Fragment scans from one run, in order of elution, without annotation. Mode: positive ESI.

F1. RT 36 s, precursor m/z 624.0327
[622.029 1000]
[540.005 113]
[558.014 40]
[477.988 40]

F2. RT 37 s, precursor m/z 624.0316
[622.028 1000]
[540.004 110]
[477.987 46]
[558.015 34]

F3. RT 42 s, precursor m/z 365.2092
[185.090 1000]
[262.139 726]
[141.101 648]
[129.102 604]
[185.165 575]
[147.111 440]
[284.124 392]
[157.096 385]
[110.072 341]
[333.180 310]

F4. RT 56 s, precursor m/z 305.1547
[305.155 1000]
[179.037 356]
[102.034 311]
[130.122 273]
[204.133 230]
[180.894 197]
[158.017 159]
[247.096 159]
[158.115 155]
[159.058 153]

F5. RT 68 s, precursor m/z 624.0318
[622.029 1000]
[540.005 107]
[477.988 43]
[558.014 33]

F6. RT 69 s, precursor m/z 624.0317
[622.029 1000]
[540.004 114]
[477.987 46]
[558.013 40]

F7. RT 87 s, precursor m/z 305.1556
[305.155 1000]
[217.856 202]
[226.114 160]
[197.128 147]
[130.125 140]
[152.082 123]
[182.856 120]
[116.020 113]
[248.031 112]
[256.897 112]

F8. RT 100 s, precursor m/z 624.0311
[622.029 1000]
[540.005 116]
[477.987 46]
[393.968 37]
[558.014 33]

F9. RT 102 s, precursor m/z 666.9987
[622.028 1000]
[623.030 110]
[540.006 104]
[415.965 75]
[622.095 73]
[602.018 60]
[477.984 57]
[193.105 52]
[333.948 48]
[507.862 48]

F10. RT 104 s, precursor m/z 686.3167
[398.236 1000]
[686.313 466]
[623.034 326]
[602.023 312]
[540.000 306]
[399.243 275]
[622.026 207]
[301.184 197]
[135.032 170]
[657.006 150]

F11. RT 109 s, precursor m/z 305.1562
[305.155 1000]
[192.117 69]
[130.055 66]
[128.920 58]
[286.310 57]
[254.117 55]
[263.919 55]
[173.973 54]
[188.927 53]
[213.081 53]

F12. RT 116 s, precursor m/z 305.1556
[305.155 1000]
[120.078 181]
[166.976 83]
[168.116 83]
[168.937 81]
[170.989 79]
[136.077 76]
[280.005 74]
[265.092 71]
[154.979 70]

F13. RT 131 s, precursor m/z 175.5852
[163.015 1000]
[85.042 975]
[97.938 975]
[169.076 917]
[98.097 867]
[144.067 684]
[117.055 583]
[165.013 538]
[139.007 430]
[163.044 418]

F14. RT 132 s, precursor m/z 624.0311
[622.029 1000]
[540.004 114]
[477.987 50]
[558.014 43]
[475.992 31]
[393.969 31]

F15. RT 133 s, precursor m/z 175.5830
[98.094 1000]
[163.017 844]
[103.028 693]
[143.061 667]
[85.040 635]
[144.065 625]
[62.031 458]
[151.013 422]
[115.054 375]
[138.010 370]

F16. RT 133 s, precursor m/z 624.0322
[622.029 1000]
[540.005 111]
[477.987 46]
[558.014 39]

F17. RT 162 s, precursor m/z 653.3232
[653.324 1000]
[120.083 409]
[259.141 297]
[175.116 250]
[129.102 182]
[259.108 179]
[152.055 174]
[258.144 163]
[378.154 133]
[360.180 127]

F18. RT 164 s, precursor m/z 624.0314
[622.029 1000]
[540.004 134]
[477.988 44]
[393.968 34]
[558.015 34]

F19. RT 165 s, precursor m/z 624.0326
[622.029 1000]
[540.004 114]
[477.988 51]
[558.014 43]
[475.991 33]
[455.986 31]

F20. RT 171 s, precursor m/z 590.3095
[129.102 1000]
[240.135 504]
[212.101 450]
[308.162 410]
[213.082 406]
[424.219 400]
[313.185 369]
[480.244 354]
[147.114 349]
[197.163 332]

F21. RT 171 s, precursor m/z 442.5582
[110.072 1000]
[285.134 328]
[129.101 305]
[257.138 250]
[147.110 239]
[369.175 188]
[400.159 159]
[127.091 154]
[397.689 148]
[286.141 145]

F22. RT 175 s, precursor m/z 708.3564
[110.070 1000]
[129.103 688]
[369.689 259]
[230.146 236]
[544.254 229]
[226.149 228]
[571.315 228]
[187.070 225]
[361.205 225]
[212.141 216]

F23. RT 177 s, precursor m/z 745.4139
[745.414 1000]
[253.166 211]
[110.070 183]
[195.088 164]
[225.123 145]
[399.229 128]
[127.086 127]
[343.213 111]
[275.119 110]
[481.279 108]

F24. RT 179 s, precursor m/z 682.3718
[240.135 1000]
[169.096 766]
[342.131 668]
[622.025 643]
[311.171 544]
[213.087 479]
[413.165 465]
[110.073 446]
[129.100 372]
[523.281 362]

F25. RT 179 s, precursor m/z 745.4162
[745.417 1000]
[110.069 223]
[743.396 154]
[156.077 142]
[352.104 133]
[244.087 130]
[253.166 125]
[157.101 122]
[147.076 114]
[167.090 112]

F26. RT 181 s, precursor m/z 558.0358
[129.102 1000]
[203.102 659]
[240.135 513]
[102.054 421]
[187.143 405]
[159.077 403]
[110.070 389]
[230.112 387]
[140.072 351]
[147.110 317]

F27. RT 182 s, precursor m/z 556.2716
[203.102 1000]
[129.102 724]
[110.070 502]
[140.071 444]
[120.079 391]
[185.093 362]
[230.114 353]
[136.075 320]
[231.098 316]
[240.134 303]

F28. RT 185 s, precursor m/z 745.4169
[745.416 1000]
[253.165 136]
[617.362 72]
[248.120 52]
[225.121 49]
[102.054 47]
[322.183 44]
[283.174 43]
[701.384 43]
[503.308 42]

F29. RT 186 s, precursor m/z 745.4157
[745.416 1000]
[253.166 163]
[110.072 122]
[248.118 109]
[258.105 90]
[482.285 89]
[617.356 83]
[102.054 71]
[401.232 71]
[470.308 65]

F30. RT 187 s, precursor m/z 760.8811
[342.128 1000]
[413.165 852]
[541.295 629]
[169.099 605]
[360.137 578]
[240.137 350]
[612.340 350]
[431.176 333]
[147.113 323]
[431.258 322]

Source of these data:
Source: Homo sapiens
Mass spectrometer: maXis
Study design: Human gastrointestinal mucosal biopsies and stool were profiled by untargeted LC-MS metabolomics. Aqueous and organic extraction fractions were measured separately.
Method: aqueous extract, maXis
Material: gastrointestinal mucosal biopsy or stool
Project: Human dataset
Keywords: Human, Gastrointestinal tract
Repository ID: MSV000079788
